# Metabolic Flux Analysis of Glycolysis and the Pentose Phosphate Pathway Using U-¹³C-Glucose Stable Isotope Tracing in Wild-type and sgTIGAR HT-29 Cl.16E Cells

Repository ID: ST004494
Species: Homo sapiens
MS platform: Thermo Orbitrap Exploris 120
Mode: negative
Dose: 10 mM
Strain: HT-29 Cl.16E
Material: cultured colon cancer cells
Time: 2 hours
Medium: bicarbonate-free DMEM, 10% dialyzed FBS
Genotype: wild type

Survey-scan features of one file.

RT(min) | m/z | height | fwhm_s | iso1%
3.72 | 686.8109 | 1.3e6 | 11 | 18
3.72 | 526.8519 | 1.2e6 | 5 | 11
3.72 | 650.8715 | 9.3e5 | 4 | 21
3.72 | 71.8755 | 5.5e5 | 4 | -
3.72 | 142.9752 | 3.5e5 | 6 | -
3.72 | 490.8571 | 2.8e5 | 10 | -
3.72 | 72.0975 | 2.7e5 | 4 | -
3.72 | 139.9756 | 2.0e5 | 5 | -
3.73 | 454.9175 | 6.6e5 | 4 | 15
3.73 | 356.9411 | 5.7e5 | 4 | -
3.73 | 980.7415 | 5.3e5 | 5 | -
3.73 | 201.0710 | 5.0e5 | 4 | -
3.73 | 82.7619 | 3.1e5 | 4 | -
3.73 | 721.8115 | 2.6e5 | 4 | -
3.73 | 312.9325 | 2.0e5 | 5 | -
3.73 | 331.9013 | 2.0e5 | 4 | -
3.73 | 984.7384 | 1.8e5 | 5 | -
3.73 | 882.7650 | 7.9e5 | 6 | -
3.74 | 88.0404 | 3.5e5 | 3 | -
3.74 | 785.7911 | 2.4e5 | 3 | -
3.74 | 926.8310 | 2.2e5 | 5 | -
3.75 | 641.0905 | 1.7e5 | 30 | -
3.75 | 118.0412 | 1.1e6 | 7 | -
3.76 | 130.0420 | 1.7e5 | 2 | -
3.77 | 167.0657 | 3.4e5 | 6 | -
3.77 | 88.0404 | 3.0e5 | 1 | -
3.77 | 74.0240 | 1.3e6 | 2 | -
3.77 | 152.9959 | 1.1e6 | 2 | -
3.77 | 118.0412 | 1.1e6 | 2 | -
3.77 | 71.0139 | 7.6e5 | 7 | -
3.77 | 113.0245 | 6.7e5 | 4 | -
3.77 | 74.0247 | 5.7e5 | 3 | -
3.77 | 129.0387 | 3.2e5 | 21 | -
3.77 | 87.0087 | 2.3e5 | 2 | -
3.80 | 116.9725 | 3.7e5 | 4 | -
3.80 | 845.8312 | 2.7e5 | 3 | -
3.81 | 156.9873 | 4.5e5 | 1 | 11
3.81 | 748.8489 | 3.9e5 | 4 | 23
3.81 | 842.8298 | 1.9e6 | 4 | 24
3.81 | 494.9566 | 2.6e5 | 5 | 27
3.82 | 940.8065 | 8.7e5 | 3 | -
3.82 | 786.7861 | 6.9e5 | 4 | 19
3.82 | 826.8560 | 6.5e5 | 4 | 25
3.82 | 632.8997 | 5.9e5 | 5 | 21
3.82 | 942.8050 | 5.8e5 | 4 | -
3.82 | 534.9227 | 5.2e5 | 5 | 16
3.82 | 506.8882 | 4.5e5 | 11 | -
3.82 | 454.9175 | 4.2e5 | 4 | 24
3.82 | 590.8319 | 3.6e5 | 6 | 16
3.82 | 1038.7835 | 2.9e5 | 4 | -
3.82 | 1040.7820 | 2.3e5 | 3 | -
3.82 | 156.9964 | 2.1e5 | 3 | -
3.82 | 784.7880 | 1.1e6 | 5 | -
3.82 | 728.8790 | 1.0e6 | 5 | 22
3.82 | 884.7633 | 6.5e5 | 4 | 23
3.82 | 408.9113 | 6.5e5 | 4 | -
3.82 | 310.9344 | 6.3e5 | 5 | 17
3.82 | 650.8716 | 6.0e5 | 3 | -
3.82 | 604.8654 | 3.7e5 | 6 | 28
3.82 | 846.8260 | 3.5e5 | 3 | 33
3.82 | 71.8755 | 3.4e5 | 4 | -
3.82 | 924.8328 | 3.0e5 | 4 | -
3.82 | 396.9794 | 2.7e5 | 12 | -
3.82 | 533.9283 | 2.4e5 | 5 | -
3.83 | 844.8280 | 1.2e6 | 4 | -
3.83 | 436.9458 | 6.6e5 | 6 | -
3.83 | 156.9942 | 4.0e5 | 2 | -
3.83 | 215.0335 | 3.9e5 | 2 | -
3.83 | 982.7404 | 4.7e5 | 4 | -
3.83 | 883.7680 | 2.0e5 | 4 | -
3.84 | 532.9250 | 1.5e6 | 12 | -
3.84 | 630.9019 | 1.5e6 | 12 | 22
3.84 | 828.8545 | 3.4e5 | 5 | 32
3.84 | 152.9958 | 1.1e6 | 1 | -
3.84 | 338.9690 | 5.8e5 | 10 | -
3.84 | 112.0517 | 5.1e5 | 24 | -
3.84 | 435.9513 | 3.8e5 | 6 | 14
3.84 | 768.8142 | 3.3e5 | 10 | -
3.84 | 132.9464 | 1.9e6 | 2 | -
3.84 | 964.7677 | 1.9e5 | 7 | 44
3.85 | 337.9744 | 3.6e5 | 10 | -
3.85 | 866.7909 | 2.7e5 | 9 | 24
3.85 | 234.9758 | 2.0e5 | 22 | -
3.85 | 239.9973 | 1.8e5 | 4 | -
3.86 | 148.0074 | 3.3e5 | 5 | -
3.86 | 712.9051 | 2.2e5 | 6 | -
3.86 | 418.9740 | 5.3e5 | 4 | -
3.86 | 250.9728 | 4.4e5 | 2 | -
3.86 | 670.8371 | 3.4e5 | 8 | -
3.86 | 446.9268 | 2.9e5 | 2 | -
3.87 | 614.9280 | 3.0e5 | 5 | 17
3.87 | 78.9590 | 2.8e5 | 2 | -
3.87 | 572.8601 | 2.4e5 | 8 | -
3.87 | 544.9038 | 2.1e5 | 3 | -
3.87 | 120.0316 | 2.1e5 | 15 | -
3.87 | 320.9970 | 6.8e5 | 5 | 10
3.87 | 159.9654 | 4.2e5 | 13 | -
3.87 | 516.9509 | 2.5e5 | 4 | 25
3.87 | 85.0295 | 2.2e5 | 1 | -
3.88 | 211.0823 | 6.7e5 | 3 | 8
